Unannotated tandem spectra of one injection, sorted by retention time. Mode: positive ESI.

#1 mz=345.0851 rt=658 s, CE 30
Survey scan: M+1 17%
345.0855 [100]
301.0952 [1]

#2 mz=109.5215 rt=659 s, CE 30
98.0137 [4]
97.0097 [21]
96.0094 [17]
88.0045 [22]
87.0043 [100]
86.0067 [5]
82.0655 [2]
77.9991 [9]
74.9980 [2]
67.0547 [6]

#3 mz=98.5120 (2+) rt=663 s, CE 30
116.9946 [3]
100.0757 [6]
83.0129 [2]
82.0292 [2]
81.0702 [100]
81.0338 [3]
79.0546 [24]
71.0609 [2]
71.0496 [5]
70.0656 [14]
69.6867 [2]
57.0342 [5]
56.0500 [2]
55.0548 [14]
55.0183 [3]
53.0393 [4]

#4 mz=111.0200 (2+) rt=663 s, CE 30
138.9789 [4]
135.9694 [4]
133.9741 [16]
117.9593 [6]
116.9718 [9]
115.9639 [28]
111.0203 [2]
109.5151 [2]
108.5175 [9]
107.0125 [3]
106.0147 [9]
100.5100 [8]
99.5123 [25]
98.0073 [23]
97.5122 [3]
97.0096 [100]
89.0021 [27]
88.5061 [3]
88.0045 [99]
78.9991 [5]
76.4967 [3]
68.3367 [3]

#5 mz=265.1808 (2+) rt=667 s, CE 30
409.2944 [2]
408.2910 [10]
352.2290 [2]
127.0407 [3]
126.0369 [52]
124.0540 [12]
123.0740 [5]
122.0711 [100]
81.0451 [4]
71.0860 [4]
67.6315 [2]
57.0705 [8]

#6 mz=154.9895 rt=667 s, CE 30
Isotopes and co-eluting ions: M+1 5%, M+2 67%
154.9897 [10]
133.1039 [31]
131.9738 [52]
128.0887 [8]
123.0832 [2]
115.0934 [2]
113.9636 [100]
110.0603 [3]
109.1010 [3]
108.9583 [2]
105.0730 [91]
93.0369 [4]
90.9479 [16]
87.0627 [4]
77.0421 [9]
72.9376 [42]
59.0318 [3]

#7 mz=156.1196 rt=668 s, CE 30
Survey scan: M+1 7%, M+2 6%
156.1200 [4]
133.9742 [20]
133.1039 [34]
128.0887 [9]
123.0833 [3]
121.0678 [2]
115.9639 [48]
115.0935 [2]
113.9636 [2]
110.0601 [2]
105.0731 [100]
93.0368 [5]
92.9484 [4]
87.0626 [4]
77.0421 [10]
74.9379 [12]

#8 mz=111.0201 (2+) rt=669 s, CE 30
156.9901 [2]
138.9795 [3]
135.9698 [4]
133.9742 [16]
117.9592 [6]
116.9719 [10]
115.9639 [24]
108.5175 [8]
107.0124 [3]
106.0149 [8]
100.5099 [6]
99.5124 [24]
98.0073 [26]
97.5120 [3]
97.0097 [94]
96.8434 [3]
89.0022 [26]
88.5033 [3]
88.0045 [100]
87.0043 [2]
78.9991 [4]
69.0704 [2]

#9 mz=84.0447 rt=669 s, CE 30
84.0447 [100]
70.0954 [2]
56.0501 [25]
53.0029 [5]

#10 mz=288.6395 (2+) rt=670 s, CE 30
355.1915 [27]
337.1809 [22]
330.0384 [13]
312.0284 [32]
288.6396 [87]
271.2411 [12]
256.0015 [38]
252.9555 [13]
240.0983 [100]
184.0728 [27]
123.1166 [20]
121.1011 [13]
104.1070 [26]
97.1013 [11]
95.0857 [23]
86.0967 [24]
83.0859 [16]
81.0702 [17]
69.0704 [21]
67.8069 [18]
67.0547 [14]
57.0705 [12]

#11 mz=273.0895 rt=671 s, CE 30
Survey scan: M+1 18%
273.0898 [100]
88.0759 [1]

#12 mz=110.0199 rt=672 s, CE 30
106.0148 [8]
97.0097 [80]
96.0094 [16]
88.0045 [85]
87.0043 [100]
78.9991 [4]
77.9990 [7]

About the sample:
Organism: Homo sapiens
Treatment: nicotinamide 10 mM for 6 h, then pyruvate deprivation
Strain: RKO
Method: positive mode, HSS T3 reversed phase
Time: 72 h pyruvate deprivation
Material: colorectal cancer cells
This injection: sample source: cell
Project: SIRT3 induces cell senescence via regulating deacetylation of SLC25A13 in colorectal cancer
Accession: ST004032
